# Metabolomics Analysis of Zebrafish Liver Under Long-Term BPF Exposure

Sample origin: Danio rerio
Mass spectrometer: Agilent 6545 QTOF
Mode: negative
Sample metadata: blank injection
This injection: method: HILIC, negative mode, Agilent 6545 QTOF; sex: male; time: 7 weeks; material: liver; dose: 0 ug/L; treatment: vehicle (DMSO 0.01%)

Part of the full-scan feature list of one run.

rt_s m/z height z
64 840.5 2.1e4 1
64 892.6 1.2e4 1
64 850.6 9.5e3 1
64 842.6 7.3e3 1
64 894.6 6.0e3 1
64 852.6 5.2e3 1
64 890.6 5.1e3 1
64 844.6 3.8e3 1
64 880.6 2.3e3 1
64 864.5 1.9e3 1
64 804.6 1.5e3 1
64 501.3 1.5e3 1
64 360.2 9.6e2 -
64 876.6 9.2e2 1
64 816.5 8.8e2 1
64 914.6 6.3e2 -
64 183.0 5.0e2 -
64 888.5 4.9e2 -
64 370.2 4.5e2 -
64 832.6 4.2e2 -
65 818.6 2.2e4 1
65 820.6 2.0e4 1
65 346.1 3.7e3 1
65 538.3 3.2e3 1
65 846.6 2.5e3 1
65 824.5 1.7e3 1
65 802.6 1.3e3 1
65 826.6 9.5e2 1
65 794.6 8.1e2 1
65 344.2 8.0e2 -
65 828.6 5.9e2 -
66 171.1 1.7e3 -
66 114.9 1.3e3 -
66 388.2 9.8e2 -
66 752.6 5.5e2 -
67 248.1 1.7e3 -
68 157.1 1.0e4 1
68 245.0 5.4e3 -
68 364.2 1.8e3 -
68 381.2 9.9e2 -
68 543.3 8.6e2 -
68 361.2 7.9e2 -
68 320.2 6.1e2 -
69 545.3 2.2e3 1
69 260.1 1.1e3 -
70 801.6 1.1e3 -
70 544.3 5.4e2 -
71 531.3 4.3e6 1
71 529.3 4.3e4 1
71 763.6 5.0e3 1
71 143.1 1.1e3 -
71 362.2 1.1e3 -
72 498.3 2.9e4 1
72 113.0 9.0e3 -
72 527.3 1.7e3 1
72 69.0 1.5e3 -
72 735.5 1.2e3 -
72 222.1 7.2e2 -
72 290.1 5.0e2 -
73 185.0 1.1e3 -
73 545.3 9.5e2 -
73 481.2 7.7e2 -
74 182.0 2.8e3 -
74 173.0 1.1e3 -
74 220.1 9.3e2 -
74 518.3 7.6e2 -
75 480.3 2.4e4 1
75 628.3 6.1e3 1
75 582.3 5.6e3 -
75 584.4 5.5e3 1
75 524.3 5.5e3 1
75 478.3 2.8e3 -
75 129.1 2.2e3 -
75 619.3 1.5e3 -
75 643.3 1.2e3 -
75 352.3 7.3e2 -
75 494.3 5.3e2 -
76 556.3 6.7e4 1
76 452.3 1.7e4 1
76 91.0 9.8e3 -
76 547.3 6.7e3 1
76 447.3 4.3e3 -
76 103.0 4.0e3 -
76 540.3 3.8e3 -
76 580.3 3.5e3 -
76 237.1 2.3e3 1
76 599.3 2.0e3 -
76 409.2 1.8e3 -
76 570.3 1.4e3 -
76 496.3 1.2e3 -
76 264.1 8.0e2 -
76 213.0 6.6e2 -
76 87.0 5.3e2 -
76 75.0 4.7e2 -
76 101.0 4.3e2 -
77 242.1 5.6e4 1
77 514.3 5.1e4 1
77 234.1 4.8e3 -
77 465.3 1.7e3 -
77 316.3 1.2e3 -
